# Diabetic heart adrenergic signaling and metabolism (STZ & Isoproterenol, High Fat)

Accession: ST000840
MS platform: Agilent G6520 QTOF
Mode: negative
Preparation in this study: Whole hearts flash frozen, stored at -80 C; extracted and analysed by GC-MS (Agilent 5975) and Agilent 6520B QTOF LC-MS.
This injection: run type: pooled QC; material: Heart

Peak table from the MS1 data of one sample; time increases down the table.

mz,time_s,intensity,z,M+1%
824.516,1761,3.3e3,-,-
748.473,1761,1.6e3,-,-
211.068,1761,1.3e3,-,-
846.494,1761,1.0e3,-,-
282.241,1762,1.1e3,-,-
750.509,1763,9.1e2,1,53
265.136,1764,1.1e3,-,-
791.523,1766,1.0e3,-,-
280.225,1767,1.2e3,-,-
656.555,1767,1.2e3,1,58
275.095,1767,8.4e2,-,-
780.477,1768,1.1e3,1,50
285.087,1769,8.9e2,-,-
744.515,1769,8.6e2,-,-
900.539,1770,3.2e3,-,-
592.341,1770,1.3e3,-,-
820.503,1770,1.1e3,-,-
391.274,1770,9.1e2,-,-
848.521,1771,3.6e3,-,-
802.517,1771,1.3e3,-,-
777.445,1774,1.1e3,-,-
600.214,1774,8.2e2,1,57
282.238,1775,9.8e2,-,-
146.021,1775,9.4e2,-,-
846.496,1776,1.1e3,-,-
802.507,1777,1.0e3,-,-
801.449,1777,8.8e2,-,-
805.497,1778,9.6e2,-,-
1112.952,1779,1.2e3,-,-
693.947,1779,8.8e2,-,-
422.211,1779,8.7e2,-,-
791.516,1781,1.2e3,-,-
259.906,1783,9.3e2,-,-
796.286,1784,1.1e3,-,-
636.189,1786,8.2e2,-,-
794.283,1787,3.7e3,1,56
329.274,1787,2.5e3,1,29
995.980,1787,1.1e3,-,-
171.129,1787,8.4e2,-,-
832.257,1788,2.4e3,1,53
211.068,1788,1.5e3,-,-
284.254,1788,8.3e2,-,-
389.293,1789,1.3e3,-,-
521.085,1793,9.3e2,-,-
813.519,1795,3.8e3,-,-
280.223,1795,1.2e3,-,-
146.020,1795,1.0e3,-,-
592.846,1795,1.0e3,-,-
828.525,1795,9.8e2,-,-
777.441,1795,9.4e2,-,-
890.521,1795,8.9e2,-,-
407.142,1795,8.2e2,-,-
789.967,1796,8.5e2,-,-
391.269,1797,9.7e2,-,-
913.550,1799,3.6e3,1,62
938.968,1799,1.2e3,-,-
814.520,1800,1.4e3,-,-
208.061,1800,1.1e3,-,-
875.537,1801,8.8e2,-,-
1188.722,1804,9.3e2,-,-
915.557,1804,8.7e2,-,-
791.520,1805,1.6e3,-,-
176.036,1805,1.4e3,-,-
802.513,1805,1.3e3,-,-
247.035,1805,9.6e2,-,-
248.962,1806,1.3e3,-,-
303.218,1806,8.9e2,-,-
805.513,1807,9.6e2,-,-
430.957,1807,8.8e2,-,-
693.947,1809,8.7e2,-,-
177.035,1809,8.3e2,-,-
846.483,1810,1.5e3,-,-
284.255,1810,9.5e2,-,-
285.088,1812,9.0e2,-,-
834.542,1813,9.8e2,-,-
442.115,1813,9.4e2,-,-
593.346,1813,9.2e2,-,-
872.536,1815,1.3e3,-,-
995.979,1816,1.4e3,-,-
407.138,1816,8.5e2,-,-
769.467,1820,1.2e3,-,-
519.088,1821,9.8e2,-,-
828.526,1822,8.9e2,-,-
480.952,1822,8.5e2,-,-
786.491,1822,8.3e2,-,-
833.558,1824,2.3e3,-,-
846.499,1824,1.5e3,-,-
407.142,1826,9.2e2,-,-
257.913,1827,8.9e2,-,-
275.092,1829,8.4e2,-,-
233.033,1830,8.6e2,-,-
821.541,1831,9.4e2,-,-
592.847,1831,8.2e2,-,-
227.191,1832,1.1e3,-,-
247.037,1837,9.9e2,-,-
777.494,1837,9.7e2,-,-
828.520,1838,9.3e2,-,-
820.442,1839,1.6e3,-,-
822.439,1839,9.9e2,-,-
805.515,1841,1.2e3,-,-
247.034,1845,9.6e2,-,-
801.450,1845,9.3e2,-,-
810.484,1846,1.0e3,-,-
834.544,1846,9.9e2,-,-
821.443,1846,9.7e2,-,-
805.504,1846,9.7e2,-,-
779.462,1847,3.0e3,-,-
743.517,1847,2.8e3,-,-
804.525,1847,1.5e3,-,-
821.517,1847,1.4e3,-,-
872.542,1847,1.4e3,-,-
777.533,1850,8.7e2,-,-
391.272,1851,8.6e2,-,-
832.552,1852,4.3e3,-,-
784.464,1852,1.2e3,1,72
761.456,1853,8.8e2,-,-
233.031,1854,9.0e2,-,-
821.542,1855,1.4e3,-,-
796.523,1855,8.6e2,-,-
780.471,1857,1.6e3,-,-
592.846,1857,1.1e3,-,-
316.867,1858,8.4e2,-,-
284.255,1859,8.9e2,-,-
327.220,1860,1.6e3,-,-
846.487,1861,1.6e3,-,-
805.497,1863,9.5e2,-,-
834.556,1863,9.2e2,-,-
865.550,1865,3.8e3,-,-
863.536,1865,3.1e3,-,-
838.532,1868,4.1e3,-,-
770.489,1868,8.3e2,-,-
644.483,1869,1.5e3,-,-
233.032,1869,1.0e3,-,-
822.542,1869,8.2e2,1,39
872.535,1870,1.5e3,-,-
801.460,1870,9.3e2,-,-
600.214,1871,1.4e3,-,-
805.505,1871,1.1e3,-,-
1189.726,1872,8.5e2,1,61
406.142,1873,2.7e3,-,-
839.535,1873,2.4e3,-,-
592.342,1873,1.3e3,-,-
247.035,1873,1.1e3,-,-
847.459,1873,9.8e2,-,-
120.031,1874,1.0e3,-,-
801.448,1874,8.3e2,-,-
890.537,1876,1.0e3,-,-
601.213,1876,8.8e2,-,-
777.499,1877,1.1e3,-,-
479.160,1877,9.0e2,-,-
407.142,1880,1.2e3,-,-
802.521,1882,1.2e3,-,-
834.550,1882,9.4e2,-,-
329.241,1884,1.2e3,-,-
303.220,1884,9.8e2,-,-
285.086,1885,1.3e3,-,-
600.211,1889,1.4e3,-,-
847.508,1889,8.7e2,-,-
847.497,1890,9.1e2,-,-
327.217,1891,1.3e3,-,-
810.480,1891,1.0e3,-,-
194.927,1892,8.2e2,-,-
407.142,1893,1.1e3,-,-
846.509,1894,2.1e3,-,-
289.045,1895,1.0e3,-,-
257.914,1895,9.6e2,-,-
253.206,1896,1.0e3,-,-
146.020,1896,9.8e2,-,-
329.237,1899,9.3e2,-,-
407.141,1900,1.2e3,-,-
670.512,1901,9.3e2,-,-
479.157,1901,8.6e2,-,-
822.541,1902,1.2e3,-,-
1023.328,1903,1.2e3,1,90
991.921,1903,8.4e2,-,-
770.495,1905,1.0e3,-,-
233.034,1906,9.3e2,-,-
846.523,1907,2.2e3,-,-
1025.328,1909,1.2e3,-,-
769.490,1912,1.6e3,-,-
600.218,1912,8.8e2,-,-
465.115,1913,1.1e3,-,-
232.990,1914,9.3e2,-,-
275.094,1914,8.3e2,-,-
253.204,1916,9.7e2,-,-
592.846,1918,8.6e2,-,-
701.477,1919,1.4e3,-,-
732.500,1919,1.2e3,-,-
885.521,1920,3.0e3,-,-
329.235,1920,1.3e3,-,-
465.109,1921,1.3e3,-,-
285.086,1922,1.2e3,-,-
316.867,1922,8.3e2,-,-
303.220,1923,1.0e3,-,-
519.091,1923,9.2e2,-,-
886.523,1924,1.8e3,1,47
805.490,1924,8.3e2,-,-
670.523,1927,9.2e2,-,-
208.061,1928,9.7e2,-,-
770.500,1929,1.4e3,1,54
804.506,1929,1.3e3,-,-
134.887,1933,1.2e3,-,-
247.034,1933,1.1e3,-,-
232.912,1935,9.3e2,-,-
586.476,1936,9.4e2,1,55
701.483,1937,1.4e3,-,-
673.458,1938,2.7e3,-,-
116.953,1938,1.2e3,-,-
233.035,1940,8.6e2,-,-
770.509,1941,1.5e3,-,-
248.962,1941,1.3e3,-,-
465.115,1941,9.7e2,-,-
289.046,1941,9.7e2,-,-
329.237,1942,1.4e3,-,-
198.944,1942,1.1e3,-,-
728.500,1942,1.0e3,-,-
233.033,1943,1.0e3,-,-
732.507,1945,1.4e3,-,-
1159.956,1945,1.0e3,-,-
702.481,1945,9.1e2,-,-
674.462,1945,1.4e3,-,-
256.226,1947,1.1e3,-,-
636.189,1947,8.4e2,-,-
804.485,1948,1.2e3,-,-
257.912,1948,9.9e2,-,-
232.992,1948,8.2e2,-,-
744.526,1949,1.6e3,-,-
779.469,1949,8.2e2,-,-
751.518,1951,2.2e3,-,-
838.530,1952,1.2e3,-,-
830.467,1953,8.2e2,-,-
805.477,1954,8.8e2,-,-
832.541,1954,8.8e2,-,-
769.507,1955,1.7e3,-,-
443.117,1955,1.2e3,-,-
834.518,1955,9.7e2,-,-
814.514,1955,9.7e2,-,-
745.480,1955,8.8e2,-,-
282.236,1956,1.1e3,-,-
701.479,1957,1.5e3,-,-
592.545,1957,1.0e3,-,-
271.087,1958,8.6e2,-,-
834.505,1959,8.6e2,-,-
684.576,1960,8.3e2,-,-
778.520,1961,1.2e3,-,-
695.444,1963,1.2e3,-,-
282.240,1963,9.3e2,-,-
752.516,1963,9.1e2,-,-
802.540,1965,1.0e3,-,-
653.453,1965,8.4e2,-,-
758.542,1967,3.0e3,1,45
732.496,1968,1.7e3,-,-
465.119,1969,9.0e2,-,-
854.534,1969,9.0e2,-,-
465.111,1971,1.2e3,-,-
600.213,1971,1.2e3,-,-
284.254,1971,9.4e2,-,-
745.450,1972,1.0e3,-,-
739.484,1974,3.7e3,1,30
303.220,1974,8.7e2,-,-
768.507,1975,3.4e3,-,-
805.455,1975,9.6e2,-,-
327.217,1976,1.2e3,-,-
275.097,1976,8.4e2,-,-
841.547,1977,1.2e3,-,-
248.963,1977,9.9e2,-,-
804.457,1979,1.8e3,-,-
702.481,1979,9.3e2,-,-
1121.985,1979,9.0e2,-,-
620.575,1980,9.0e2,-,-
755.464,1981,1.3e3,-,-
763.486,1981,1.1e3,-,-
873.559,1982,1.0e3,-,-
275.092,1982,8.8e2,-,-
652.456,1983,1.2e3,-,-
830.472,1983,1.1e3,-,-
804.534,1984,8.9e2,-,-
796.523,1985,3.7e3,-,-
895.586,1985,1.9e3,-,-
806.453,1985,1.3e3,1,63
848.545,1985,1.3e3,-,-
303.217,1985,8.7e2,-,-
816.524,1986,8.2e2,-,-
752.519,1988,9.6e2,-,-
745.487,1988,9.5e2,-,-
233.034,1988,9.3e2,-,-
745.453,1989,9.1e2,-,-
329.237,1990,1.3e3,-,-
120.031,1990,9.9e2,-,-
823.540,1990,8.4e2,-,-
797.521,1991,1.7e3,-,-
740.494,1992,1.4e3,-,-
479.159,1992,1.0e3,-,-
407.140,1992,9.7e2,-,-
257.911,1992,8.5e2,-,-
233.030,1994,8.2e2,-,-
805.459,1996,1.3e3,-,-
271.088,2001,8.7e2,-,-
823.526,2001,8.7e2,-,-
465.114,2002,1.4e3,-,-
146.020,2003,9.8e2,-,-
247.037,2005,9.2e2,-,-
744.528,2006,1.6e3,-,-
848.541,2006,1.3e3,-,-
745.468,2006,1.1e3,-,-
804.451,2008,1.8e3,-,-
670.550,2008,9.8e2,-,-
592.842,2008,9.2e2,-,-
732.502,2010,1.3e3,-,-
248.963,2011,1.0e3,-,-
806.455,2014,1.6e3,1,56
819.565,2015,3.9e3,-,-
233.033,2015,8.5e2,-,-
781.476,2017,9.6e2,-,-
823.536,2019,1.1e3,-,-
786.479,2020,9.6e2,1,48
211.069,2021,1.6e3,-,-
830.464,2021,1.5e3,-,-
654.456,2021,1.2e3,-,-
767.507,2022,9.4e2,-,-
745.454,2023,1.1e3,-,-
282.239,2026,1.3e3,-,-
831.469,2026,9.2e2,-,-
809.556,2028,1.5e3,-,-
247.035,2029,1.0e3,-,-
675.493,2030,3.4e3,-,-
601.213,2030,8.3e2,-,-
732.489,2031,1.1e3,-,-
208.061,2031,1.0e3,-,-
805.462,2032,9.4e2,-,-
284.254,2032,8.8e2,-,-
808.552,2034,3.0e3,1,41
232.991,2034,9.1e2,-,-
653.454,2035,2.4e3,-,-
770.513,2036,1.1e3,-,-
407.141,2037,1.4e3,-,-
864.546,2037,1.1e3,-,-
652.560,2037,1.0e3,-,-
695.452,2038,1.1e3,-,-
271.088,2038,8.3e2,-,-
654.463,2039,9.2e2,-,-
676.498,2040,1.7e3,-,-
289.046,2040,9.3e2,-,-
247.038,2040,8.8e2,-,-
701.481,2043,1.0e3,-,-
247.033,2045,1.1e3,-,-
745.465,2046,1.2e3,-,-
937.981,2048,1.1e3,-,-
841.939,2049,1.8e3,-,-
841.546,2049,1.2e3,-,-
716.491,2050,1.0e3,-,-
654.460,2050,8.7e2,-,-
770.525,2051,1.3e3,-,-
798.500,2051,9.9e2,-,-
867.543,2051,9.6e2,-,-
781.481,2051,8.8e2,-,-
247.037,2052,1.1e3,-,-
277.204,2054,1.0e3,-,-
840.543,2055,2.3e3,-,-
798.507,2057,9.1e2,-,-
754.510,2057,8.4e2,-,-
232.990,2059,1.1e3,-,-
465.114,2061,1.2e3,-,-
798.500,2062,9.6e2,-,-
803.554,2064,9.2e2,-,-
758.526,2069,1.2e3,-,-
670.559,2069,1.1e3,-,-
198.947,2069,8.9e2,-,-
841.546,2070,1.2e3,-,-
809.549,2070,1.2e3,-,-
248.962,2072,1.2e3,-,-
247.034,2072,1.1e3,-,-
781.485,2072,1.0e3,-,-
771.536,2072,9.2e2,-,-
309.212,2073,1.2e3,-,-
779.531,2075,1.0e3,-,-
754.505,2075,9.2e2,-,-
849.557,2076,9.4e2,-,-
632.574,2076,8.4e2,1,46
682.560,2081,1.1e3,-,-
781.471,2081,8.7e2,-,-
702.484,2081,8.3e2,-,-
806.469,2082,1.4e3,-,-
632.566,2082,1.0e3,-,-
655.535,2086,8.3e2,-,-
677.468,2087,9.7e2,1,35
684.574,2089,1.0e3,-,-
329.242,2090,8.4e2,-,-
675.472,2091,1.9e3,1,51
